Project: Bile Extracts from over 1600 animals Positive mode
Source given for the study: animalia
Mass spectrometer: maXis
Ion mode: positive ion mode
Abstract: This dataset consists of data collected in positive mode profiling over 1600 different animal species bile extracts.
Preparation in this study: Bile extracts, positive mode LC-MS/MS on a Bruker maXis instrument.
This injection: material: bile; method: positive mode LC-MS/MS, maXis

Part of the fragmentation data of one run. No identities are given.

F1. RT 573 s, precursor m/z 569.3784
158.9747 → 6
163.0404 → 9
164.9148 → 7
202.0897 → 6
203.0278 → 6
204.0382 → 10
245.2378 → 5
246.9743 → 6
260.9624 → 11
261.0330 → 129
261.9980 → 8
262.0392 → 20
264.2694 → 11
270.0107 → 6
284.3012 → 7
292.2701 → 11
293.2122 → 6
300.2824 → 6
312.3142 → 11
325.2129 → 7
453.2544 → 7
525.4252 → 5
566.5707 → 8
567.3951 → 13
567.4578 → 9
569.3779 → 999

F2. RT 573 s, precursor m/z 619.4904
139.0434 → 141
153.0545 → 182
167.0721 → 153
195.0729 → 179
195.1018 → 126
223.1289 → 143
237.1013 → 121
261.0465 → 133
267.1232 → 123
269.9398 → 140
331.9581 → 196
353.9628 → 136
361.2806 → 139
373.9566 → 123
393.9781 → 331
413.9670 → 138
415.9791 → 156
417.3651 → 141
447.3440 → 197
455.9806 → 348
475.9919 → 341
477.9834 → 235
503.4084 → 141
540.0102 → 905
558.0134 → 531
616.4963 → 222
617.4922 → 999
619.4832 → 936

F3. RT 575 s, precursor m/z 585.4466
95.0585 → 56
97.0981 → 55
107.0866 → 50
128.1285 → 52
147.1191 → 46
176.0695 → 47
179.1822 → 52
199.1040 → 59
222.0657 → 56
245.0734 → 233
263.2481 → 68
326.2733 → 48
333.1635 → 46
334.3113 → 59
451.2197 → 49
511.3297 → 65
511.3683 → 77
517.4495 → 58
526.3415 → 46
541.3990 → 47
582.5099 → 79
582.5892 → 57
583.3531 → 46
583.4307 → 208
585.4432 → 999

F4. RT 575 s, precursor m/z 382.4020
95.0902 → 36
97.0679 → 38
100.0805 → 32
102.0970 → 29
107.0427 → 26
107.0895 → 31
109.0619 → 30
133.0648 → 42
151.1314 → 26
157.0960 → 47
161.0952 → 32
200.1905 → 26
312.3192 → 55
382.4026 → 999

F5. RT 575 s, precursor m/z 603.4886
97.0924 → 55
158.9639 → 47
211.0865 → 50
233.1462 → 55
237.1103 → 104
287.1927 → 45
293.2012 → 74
295.2527 → 48
307.2589 → 50
309.2897 → 46
319.2190 → 92
321.2364 → 64
345.2382 → 144
346.2777 → 51
405.2915 → 77
419.3382 → 90
435.3165 → 72
475.4125 → 48
503.3960 → 89
531.4529 → 76
542.4780 → 57
565.4788 → 56
587.4971 → 49
600.4678 → 170
600.5739 → 95
601.4276 → 95
601.5165 → 405
603.4853 → 999

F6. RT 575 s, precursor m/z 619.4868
139.0360 → 159
153.0428 → 130
181.0882 → 134
195.0948 → 103
197.0833 → 121
209.1129 → 108
211.0662 → 136
237.1087 → 168
239.0840 → 116
252.1231 → 114
331.9417 → 106
393.9304 → 116
393.9648 → 156
413.9789 → 165
415.9636 → 138
435.3202 → 107
455.9759 → 141
475.9972 → 289
477.9939 → 463
519.3962 → 199
539.9550 → 221
540.0079 → 756
541.0201 → 106
558.0208 → 254
616.4730 → 233
616.5341 → 117
617.3849 → 164
617.5138 → 999

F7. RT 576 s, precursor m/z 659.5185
112.1155 → 38
190.1705 → 36
243.1409 → 43
264.2641 → 64
267.1665 → 38
278.2707 → 54
278.2906 → 94
279.2770 → 46
281.1254 → 37
319.2312 → 60
369.3057 → 45
375.2556 → 44
459.3060 → 40
461.4157 → 42
501.4038 → 43
527.3935 → 44
559.4597 → 64
561.4268 → 56
588.4825 → 48
599.4677 → 51
627.4695 → 60
643.5374 → 37
656.5514 → 101
657.3613 → 76
657.4066 → 65
657.5048 → 708
657.6414 → 45
659.5181 → 999

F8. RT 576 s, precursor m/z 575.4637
104.9658 → 43
142.9408 → 84
207.0690 → 53
209.0707 → 43
211.1039 → 67
231.1608 → 42
263.1525 → 44
265.1731 → 58
301.1471 → 48
319.2235 → 70
335.2502 → 51
350.3692 → 46
487.3594 → 55
487.3873 → 72
501.4295 → 54
512.3715 → 61
533.3958 → 48
535.3887 → 45
537.4005 → 49
541.4188 → 48
555.4668 → 49
571.4448 → 51
572.4925 → 51
572.5592 → 56
573.4851 → 716
575.4633 → 999

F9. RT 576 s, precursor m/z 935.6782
185.8916 → 42
210.0854 → 31
226.9506 → 34
249.1291 → 35
253.1929 → 29
313.2870 → 37
381.3179 → 29
392.2605 → 29
411.2482 → 40
455.2562 → 29
522.2433 → 34
547.4581 → 32
625.3804 → 31
661.5355 → 29
798.9156 → 29
897.6656 → 29
931.2362 → 94
931.6721 → 37
932.2225 → 103
932.6237 → 39
932.6778 → 31
933.2161 → 106
933.6154 → 45
935.6888 → 999

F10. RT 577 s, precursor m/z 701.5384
184.0709 → 56
191.1418 → 67
226.9464 → 50
253.1470 → 62
282.2834 → 46
302.1437 → 50
319.2102 → 48
323.2162 → 55
333.0497 → 100
378.2660 → 56
384.3295 → 60
419.2078 → 51
499.3987 → 47
545.3586 → 51
559.4133 → 47
560.4880 → 64
562.5211 → 53
563.4790 → 65
574.4918 → 55
575.4657 → 52
589.4120 → 63
601.5232 → 57
698.5343 → 50
698.5720 → 49
699.3882 → 56
699.4500 → 102
699.5533 → 359
701.5387 → 999

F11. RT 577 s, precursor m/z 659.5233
135.1078 → 45
181.0846 → 55
209.0789 → 37
252.8800 → 41
264.2513 → 39
278.2192 → 57
278.2800 → 54
319.1729 → 40
319.2245 → 188
341.2907 → 36
353.1862 → 42
355.2212 → 37
375.3110 → 38
391.3326 → 45
441.3981 → 36
445.3384 → 40
527.4054 → 66
545.4438 → 41
575.2635 → 39
588.4634 → 60
591.4641 → 44
593.4796 → 47
644.5911 → 59
656.5624 → 99
656.6326 → 50
657.3497 → 70
657.5066 → 999
659.5196 → 777

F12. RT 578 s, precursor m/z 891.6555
158.9634 → 25
167.0573 → 43
193.1221 → 22
225.0455 → 75
239.0791 → 30
239.0987 → 40
240.0995 → 32
285.0080 → 39
299.0621 → 87
301.0630 → 23
305.0232 → 22
309.1611 → 22
311.3005 → 40
344.9720 → 23
355.0608 → 49
356.0810 → 29
359.0248 → 105
360.0292 → 38
404.2252 → 23
429.0865 → 53
430.0759 → 44
484.2556 → 22
501.4172 → 24
503.4216 → 25
888.6570 → 24
889.5336 → 23
889.6788 → 36
891.6543 → 999

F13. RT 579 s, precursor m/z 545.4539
119.0951 → 56
135.0041 → 62
137.0114 → 43
349.2676 → 45
364.2427 → 45
482.3900 → 58
501.3986 → 54
515.4727 → 78
542.4712 → 80
542.5588 → 78
543.3705 → 71
543.4246 → 87
543.4736 → 290
543.5294 → 43
543.5751 → 72
545.4481 → 999

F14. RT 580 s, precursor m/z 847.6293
146.9787 → 28
158.9621 → 22
181.0545 → 14
226.9494 → 19
239.1003 → 15
261.0359 → 29
343.2062 → 12
376.2860 → 12
379.2519 → 17
403.2911 → 20
413.2099 → 14
533.3767 → 13
549.3712 → 13
551.4372 → 16
563.3773 → 16
573.4644 → 12
599.4954 → 14
652.4560 → 16
653.4631 → 12
659.5029 → 13
676.5339 → 19
713.4855 → 38
782.5256 → 27
844.6404 → 20
845.5188 → 17
845.5754 → 29
845.6560 → 38
847.6295 → 999

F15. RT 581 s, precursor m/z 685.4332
153.1022 → 9
169.0431 → 10
178.0742 → 9
184.0729 → 32
233.0070 → 9
261.0315 → 17
280.2544 → 11
301.1405 → 14
302.1596 → 10
413.2696 → 13
430.3005 → 10
487.4081 → 10
499.3889 → 10
501.3917 → 9
515.4352 → 13
548.4599 → 11
549.4387 → 9
600.4583 → 11
617.5105 → 10
619.5178 → 12
629.4650 → 11
682.4230 → 16
682.4742 → 17
682.5305 → 27
683.4633 → 36
683.5201 → 67
683.6179 → 10
685.4309 → 999

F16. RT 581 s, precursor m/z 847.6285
139.0259 → 31
164.9267 → 45
184.0726 → 89
195.0970 → 36
226.9505 → 52
236.1076 → 29
261.0407 → 33
311.2852 → 45
335.2301 → 31
349.2117 → 39
357.0797 → 31
413.2643 → 34
427.3613 → 30
435.2555 → 32
464.3950 → 29
506.3516 → 32
517.3494 → 35
557.4644 → 31
689.4594 → 34
747.6207 → 29
779.5004 → 29
782.6009 → 31
783.5683 → 65
843.6062 → 43
844.6430 → 67
845.5103 → 52
845.6200 → 96
847.6259 → 999

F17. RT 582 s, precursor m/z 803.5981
146.9832 → 10
152.0670 → 9
158.9691 → 11
179.1028 → 11
184.0721 → 9
207.1080 → 13
301.0760 → 9
311.2990 → 10
313.2776 → 9
345.2482 → 9
389.3262 → 9
413.2491 → 34
414.2590 → 13
425.2303 → 10
547.3817 → 10
563.4742 → 11
564.4617 → 10
603.5331 → 9
625.5112 → 10
699.5181 → 10
715.5528 → 11
799.5739 → 18
800.5482 → 11
801.4608 → 11
801.5320 → 16
801.5779 → 43
801.6393 → 20
803.5964 → 999

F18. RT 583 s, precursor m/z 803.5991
184.0667 → 17
222.0543 → 12
239.1047 → 12
265.1432 → 16
307.1852 → 12
363.2726 → 12
377.2461 → 13
413.2274 → 19
413.2669 → 22
414.2525 → 15
424.3202 → 14
549.3844 → 13
573.4628 → 13
589.6024 → 16
601.4613 → 13
616.5002 → 15
617.4786 → 13
749.5178 → 16
768.4636 → 12
799.4531 → 12
799.5566 → 14
799.6102 → 25
800.4801 → 26
800.5793 → 34
801.4556 → 15
801.5084 → 30
801.6098 → 60
803.5966 → 999

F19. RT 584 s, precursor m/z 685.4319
685.4319 → 999

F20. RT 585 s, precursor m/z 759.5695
97.0754 → 13
98.0785 → 13
101.0737 → 42
184.0002 → 11
184.0741 → 238
185.0611 → 11
219.1840 → 10
225.0121 → 10
263.2069 → 10
376.1938 → 10
387.3233 → 11
470.3407 → 10
533.4570 → 13
551.3142 → 12
608.3953 → 11
687.5355 → 12
688.4322 → 15
703.5412 → 12
720.5654 → 12
727.5871 → 13
755.6191 → 23
756.4395 → 12
756.5610 → 29
756.6411 → 18
757.4821 → 10
757.5560 → 23
757.6040 → 30
759.5697 → 999

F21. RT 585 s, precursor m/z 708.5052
125.0962 → 76
439.1248 → 55
439.2010 → 244
440.1978 → 107
495.1908 → 126
495.2670 → 993
496.2594 → 404
505.3769 → 56
528.4629 → 121
551.2247 → 76
551.3250 → 999
552.3353 → 429
553.3514 → 81
605.4760 → 68
607.3381 → 230
607.3889 → 628
608.3340 → 181
608.3947 → 399
609.3973 → 105
639.4551 → 61
663.2879 → 85
663.3815 → 108
663.4489 → 547
664.4541 → 151
705.4988 → 99
705.5508 → 186
706.5556 → 118
708.5121 → 120

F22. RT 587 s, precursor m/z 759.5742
97.0938 → 28
98.0768 → 61
101.0758 → 95
102.1321 → 57
184.0758 → 382
185.0835 → 53
193.1295 → 27
295.1423 → 25
379.2178 → 24
440.2052 → 24
495.2880 → 36
551.2871 → 29
559.5309 → 37
607.3857 → 27
664.4503 → 42
688.4545 → 29
693.5236 → 36
720.5538 → 56
720.6047 → 48
721.6047 → 33
740.5344 → 25
755.6074 → 59
756.5677 → 63
756.6130 → 51
757.4481 → 31
757.5504 → 43
757.6166 → 62
759.5738 → 999

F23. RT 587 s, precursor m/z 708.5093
114.0990 → 55
223.1245 → 75
267.1597 → 54
311.2690 → 85
311.2893 → 91
439.1214 → 57
439.2008 → 252
440.1335 → 55
449.2840 → 67
495.1617 → 68
495.2661 → 995
496.1727 → 63
496.2713 → 435
497.2344 → 68
551.3294 → 999
552.2367 → 102
552.3341 → 388
553.3325 → 122
607.2764 → 80
607.3898 → 651
608.3905 → 434
609.4025 → 123
663.4434 → 377
664.4168 → 141
664.4603 → 251
705.5377 → 143
706.4662 → 67
706.5386 → 112

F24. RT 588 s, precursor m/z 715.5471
167.8617 → 6
220.0722 → 7
226.9567 → 6
248.2988 → 6
287.2049 → 6
293.1429 → 6
295.1593 → 6
301.2093 → 10
302.1974 → 8
317.2006 → 6
325.2074 → 31
347.2515 → 6
349.1727 → 6
356.1940 → 6
367.3462 → 8
391.2538 → 6
403.2125 → 9
461.3148 → 6
478.3680 → 6
528.4673 → 6
577.4960 → 6
647.5673 → 6
712.5246 → 8
712.5755 → 9
713.4135 → 13
713.4934 → 7
713.6016 → 22
715.5484 → 999

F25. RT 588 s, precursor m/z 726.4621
685.4344 → 999
686.4377 → 452
687.4412 → 103

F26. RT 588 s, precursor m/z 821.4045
156.1295 → 34
158.9618 → 41
164.9123 → 37
167.0710 → 38
184.0770 → 39
216.9242 → 49
279.2289 → 34
343.2271 → 45
463.1949 → 42
581.4590 → 46
638.5961 → 37
639.5968 → 60
685.2688 → 63
685.3301 → 86
685.4349 → 999
686.3549 → 89
686.4376 → 517
687.4279 → 115
689.4628 → 42
726.4216 → 39
727.4840 → 37
753.5159 → 39
755.5757 → 38
817.6319 → 52
818.5812 → 35
819.4035 → 38
819.5535 → 91
819.6093 → 113

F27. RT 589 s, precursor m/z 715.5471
109.0987 → 23
147.1456 → 14
181.0893 → 17
195.0970 → 23
199.0930 → 13
301.1584 → 21
301.1978 → 34
301.2209 → 27
305.2123 → 16
320.2171 → 13
325.2068 → 82
346.2481 → 14
433.3164 → 20
465.3652 → 16
526.4196 → 15
577.4323 → 19
577.4940 → 19
578.4749 → 20
631.5421 → 15
650.5833 → 16
655.5551 → 15
711.5667 → 18
712.5167 → 36
712.6140 → 27
713.4936 → 26
713.5588 → 40
713.6105 → 44
715.5491 → 999

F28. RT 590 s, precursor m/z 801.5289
138.0977 → 27
184.0778 → 50
301.1202 → 22
413.2596 → 23
429.2519 → 26
523.3727 → 46
541.3901 → 81
542.1494 → 30
542.2545 → 132
542.3773 → 28
543.2203 → 23
543.2673 → 54
543.3816 → 27
559.2633 → 54
577.2456 → 46
577.2687 → 46
616.4957 → 24
689.2844 → 22
689.4041 → 211
690.2989 → 26
690.4016 → 75
691.4040 → 31
797.5963 → 29
798.4772 → 58
798.6345 → 60
799.5042 → 56
799.6135 → 62
801.5250 → 999

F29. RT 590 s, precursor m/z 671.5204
119.0896 → 7
134.0093 → 7
135.0041 → 9
181.0797 → 7
206.1342 → 7
223.1333 → 8
265.1640 → 8
333.2415 → 9
346.2914 → 8
347.2220 → 7
387.2527 → 8
415.2832 → 7
541.4136 → 8
559.3564 → 8
567.3902 → 7
601.4753 → 8
605.4073 → 8
605.5118 → 16
606.5229 → 10
614.4750 → 8
660.8794 → 7
668.3402 → 10
668.4352 → 7
668.5385 → 16
669.3848 → 17
669.4981 → 21
669.5535 → 35
671.5214 → 999

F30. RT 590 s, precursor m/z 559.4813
200.9573 → 47
216.9170 → 58
219.2202 → 61
276.1570 → 55
292.2305 → 75
303.2205 → 111
304.2348 → 46
318.1722 → 49
318.2018 → 174
319.2143 → 57
335.1940 → 51
445.4118 → 47
517.4406 → 46
519.3598 → 48
556.4082 → 61
556.4689 → 54
557.4086 → 68
557.4855 → 130
559.4779 → 999

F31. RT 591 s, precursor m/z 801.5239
189.0172 → 11
301.1357 → 21
317.1275 → 13
411.2556 → 20
429.2638 → 30
447.1389 → 31
465.1599 → 15
523.3029 → 11
523.3734 → 64
524.3785 → 20
541.3096 → 11
541.3877 → 60
542.2535 → 54
542.3942 → 17
543.2465 → 14
559.2645 → 53
560.2720 → 23
577.2759 → 75
578.2789 → 28
689.3984 → 165
690.4041 → 84
691.4032 → 23
797.6080 → 14
798.4734 → 32
798.6161 → 15
799.4905 → 35
799.6085 → 25
801.5280 → 999

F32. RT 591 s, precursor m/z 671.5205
154.0884 → 6
209.0843 → 6
227.1077 → 7
235.1830 → 7
275.2262 → 7
301.1477 → 6
301.1994 → 6
325.1573 → 7
369.1956 → 6
385.2400 → 7
423.3290 → 6
445.3726 → 8
465.3053 → 6
502.4481 → 7
559.4061 → 8
600.5184 → 6
601.4397 → 6
601.5259 → 9
605.4476 → 6
605.5057 → 33
606.5156 → 9
613.5116 → 7
668.5583 → 17
669.4074 → 9
669.4656 → 18
669.5400 → 29
669.5926 → 11
671.5198 → 999

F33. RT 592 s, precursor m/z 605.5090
223.0835 → 69
223.1323 → 47
227.0522 → 62
261.1715 → 47
281.1304 → 48
307.2403 → 46
319.1601 → 45
321.2195 → 88
327.2108 → 47
346.2623 → 54
347.2549 → 135
349.2235 → 72
349.2711 → 278
361.2273 → 53
391.3591 → 49
393.2951 → 46
487.4155 → 51
539.4412 → 51
545.4355 → 48
572.4680 → 69
572.5128 → 63
574.4794 → 47
602.3750 → 51
602.5217 → 138
603.3779 → 92
603.4862 → 630
605.5075 → 999

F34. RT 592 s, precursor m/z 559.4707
181.0922 → 51
198.1336 → 55
246.2162 → 51
252.1873 → 57
255.1171 → 47
303.2976 → 76
304.2168 → 51
318.1984 → 48
330.2816 → 48
443.3931 → 53
556.5750 → 89
557.4571 → 100
557.4909 → 99
559.4778 → 999

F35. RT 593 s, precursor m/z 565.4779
121.1082 → 61
145.1053 → 58
196.0892 → 54
197.0818 → 115
211.2005 → 54
212.0641 → 51
252.2618 → 281
253.2619 → 70
264.2670 → 999
265.2733 → 147
277.7033 → 64
283.2870 → 82
292.2666 → 71
311.2853 → 51
379.1859 → 55
398.3576 → 55
522.3828 → 61
525.4001 → 196
526.3964 → 64
562.4766 → 61
562.5247 → 64
563.3816 → 64
563.4227 → 86
563.4603 → 257
563.5128 → 108
565.4733 → 796

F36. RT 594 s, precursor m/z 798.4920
255.1448 → 102
259.1355 → 139
411.2269 → 125
429.2663 → 112
459.2462 → 125
496.2777 → 154
523.3754 → 360
524.3767 → 101
541.3859 → 384
542.1653 → 111
542.2429 → 999
543.2502 → 496
544.2551 → 188
551.3236 → 128
559.2302 → 181
559.2690 → 263
560.2737 → 167
577.2656 → 145
578.2913 → 119
615.4724 → 105
689.4010 → 579
690.4152 → 255
764.4927 → 109
795.5570 → 111
795.5930 → 132
796.5852 → 126
796.6780 → 112
798.5004 → 977

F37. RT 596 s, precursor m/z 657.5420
135.1147 → 35
149.0347 → 31
164.9132 → 33
226.1240 → 27
229.0668 → 27
261.0391 → 55
341.2035 → 33
371.2119 → 27
379.2818 → 26
417.3246 → 26
433.2873 → 25
447.3761 → 34
529.4926 → 41
588.5296 → 161
589.4659 → 31
589.5414 → 52
623.4083 → 27
641.5377 → 40
654.4682 → 54
654.5691 → 28
655.5007 → 148
655.5619 → 110
657.5453 → 999

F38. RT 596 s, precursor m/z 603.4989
124.0854 → 51
147.1242 → 62
153.0642 → 81
165.0534 → 70
175.0371 → 53
178.9918 → 45
189.1458 → 49
233.0764 → 533
243.2107 → 58
244.8320 → 51
249.1279 → 45
293.1952 → 47
296.1422 → 59
323.1559 → 47
333.2019 → 69
347.2375 → 52
362.2715 → 51
369.3464 → 70
407.2574 → 51
503.2883 → 47
561.4007 → 47
562.4070 → 47
574.5150 → 51
600.5090 → 70
601.3625 → 63
601.4791 → 324
601.5198 → 341
603.4950 → 999

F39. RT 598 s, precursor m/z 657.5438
142.9346 → 52
155.1030 → 50
172.0040 → 46
223.1081 → 51
224.1653 → 44
235.2083 → 46
261.0489 → 76
307.2046 → 45
317.1648 → 48
322.2947 → 59
355.2723 → 53
371.2330 → 50
391.2553 → 72
417.2526 → 47
417.3346 → 53
500.3606 → 46
517.3523 → 45
539.4377 → 55
559.4637 → 58
583.5255 → 53
587.4763 → 65
587.5176 → 55
588.5324 → 158
654.4924 → 61
654.6924 → 45
655.4841 → 124
655.5319 → 118
657.5405 → 999

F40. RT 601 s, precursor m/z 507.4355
97.0959 → 29
199.0927 → 153
232.1216 → 36
256.2536 → 28
437.1900 → 36
469.0003 → 29
491.3893 → 38
505.3693 → 41
505.4323 → 55
507.4351 → 999

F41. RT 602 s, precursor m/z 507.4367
95.0929 → 14
199.0950 → 109
252.2289 → 16
490.4579 → 12
504.4176 → 15
505.3189 → 13
505.4263 → 43
507.4352 → 999

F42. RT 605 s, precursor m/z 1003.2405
167.0619 → 67
223.0540 → 47
225.0333 → 58
226.9523 → 45
227.0543 → 53
281.0491 → 40
285.0171 → 39
299.0524 → 54
337.0825 → 49
355.0650 → 200
356.0625 → 138
357.0716 → 96
359.0072 → 84
360.0272 → 70
371.0907 → 52
372.0904 → 40
373.0659 → 41
373.1013 → 70
374.0853 → 49
415.0360 → 45
429.0732 → 60
429.0990 → 63
445.1138 → 52
447.1254 → 66
523.2938 → 39
798.4872 → 145
799.4800 → 57
1003.2433 → 999

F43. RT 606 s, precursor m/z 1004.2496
167.0523 → 28
225.0676 → 27
226.9607 → 31
239.1011 → 27
299.0533 → 52
300.0630 → 27
355.0636 → 124
356.0659 → 107
357.0434 → 31
357.0792 → 30
359.0463 → 47
360.0268 → 34
371.0993 → 63
372.0963 → 34
373.0819 → 26
429.0717 → 30
430.0758 → 32
431.0506 → 31
431.1072 → 32
445.1168 → 36
447.1140 → 31
798.4557 → 66
798.4922 → 61
1002.4454 → 32
1002.5910 → 27
1002.6768 → 35
1002.7269 → 54
1004.2457 → 999

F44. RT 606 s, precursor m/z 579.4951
139.0356 → 42
149.0491 → 26
151.0587 → 30
211.0890 → 35
211.1159 → 25
226.2450 → 28
278.2852 → 75
301.1337 → 111
301.1968 → 34
302.1235 → 28
327.1928 → 26
499.5343 → 26
513.4274 → 27
538.4123 → 33
540.4243 → 49
576.3901 → 30
576.4774 → 45
577.3810 → 28
577.4249 → 56
577.4861 → 58
579.4947 → 999

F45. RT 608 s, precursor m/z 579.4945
95.0942 → 22
142.9391 → 21
172.9830 → 21
202.0464 → 21
207.1200 → 20
210.1101 → 41
267.1609 → 21
278.3047 → 20
288.9857 → 21
301.1386 → 68
302.1455 → 20
325.2129 → 35
327.2218 → 48
393.2756 → 30
461.3852 → 20
513.4000 → 20
539.4210 → 48
551.4661 → 22
555.4354 → 29
576.5452 → 38
577.4628 → 47
579.4960 → 999

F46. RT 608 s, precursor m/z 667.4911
123.0802 → 31
158.9710 → 32
171.0126 → 42
189.0165 → 95
226.9469 → 33
230.1204 → 29
261.0275 → 70
299.1208 → 54
301.0883 → 32
301.1398 → 135
301.2303 → 32
355.2918 → 32
392.3331 → 41
407.3281 → 35
408.3621 → 58
411.2521 → 292
412.2537 → 118
555.3575 → 147
556.2574 → 41
556.3633 → 45
575.3524 → 32
598.4763 → 52
602.5618 → 47
603.5133 → 37
633.4980 → 31
664.5870 → 56
665.5278 → 132
667.4861 → 999

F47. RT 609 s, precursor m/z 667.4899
158.9567 → 27
171.0075 → 68
189.0200 → 135
211.0847 → 24
223.1267 → 22
225.0448 → 21
261.0187 → 24
299.1255 → 69
301.1093 → 31
301.1423 → 169
302.1462 → 43
303.0885 → 22
392.3523 → 22
407.3463 → 72
408.3561 → 64
411.2480 → 291
412.2530 → 89
413.3451 → 21
440.1954 → 34
546.4797 → 25
555.3702 → 214
556.3678 → 55
601.5359 → 27
664.5228 → 23
665.4307 → 47
665.4885 → 57
665.5558 → 71
667.4899 → 999

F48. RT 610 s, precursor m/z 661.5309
153.0543 → 64
167.0737 → 59
195.0997 → 60
209.0713 → 55
209.1169 → 114
211.1057 → 67
223.1000 → 60
237.1139 → 102
239.0992 → 56
239.1242 → 58
261.0372 → 67
301.1975 → 76
301.2259 → 84
309.2043 → 69
320.2041 → 58
323.1632 → 57
379.3199 → 53
527.4401 → 56
559.4890 → 55
588.5164 → 56
591.4966 → 999
592.4080 → 85
592.4980 → 498
593.4783 → 148
658.4648 → 71
658.5486 → 141
659.4470 → 101
659.5400 → 478

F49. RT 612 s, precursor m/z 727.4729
158.9664 → 51
201.1484 → 36
304.2395 → 40
305.1621 → 61
341.2134 → 55
405.3387 → 54
467.2637 → 38
529.4866 → 38
589.4981 → 49
591.4111 → 67
591.4941 → 340
592.4964 → 149
593.4567 → 51
613.4354 → 37
613.4846 → 40
658.4528 → 38
659.5682 → 51
685.3625 → 255
685.4316 → 999
686.3659 → 104
686.4365 → 362
687.4415 → 119
688.4169 → 71
724.6014 → 43
725.4420 → 57
725.5302 → 126
725.5922 → 139
725.6778 → 51

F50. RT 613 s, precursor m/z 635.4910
158.9732 → 83
161.1404 → 94
165.0596 → 80
199.0870 → 73
226.9611 → 112
233.1507 → 92
282.2817 → 102
327.1463 → 97
349.2738 → 75
503.4257 → 80
518.4465 → 79
560.5147 → 87
569.4424 → 78
579.4186 → 137
591.4413 → 73
632.4696 → 181
632.5403 → 241
633.5206 → 999
633.6230 → 85

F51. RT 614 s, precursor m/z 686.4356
152.0532 → 105
167.0574 → 336
176.0628 → 123
184.0738 → 250
225.0334 → 153
239.0744 → 106
239.1018 → 186
299.0606 → 160
301.0616 → 165
342.9990 → 112
355.0666 → 371
356.0807 → 204
359.0239 → 376
360.0326 → 158
361.0321 → 255
419.0027 → 127
429.0987 → 196
430.0535 → 108
479.2532 → 109
616.5274 → 117
617.5077 → 256
618.5151 → 155
619.4928 → 110
683.4685 → 158
683.5345 → 319
683.5919 → 139
684.5821 → 258
686.4406 → 999
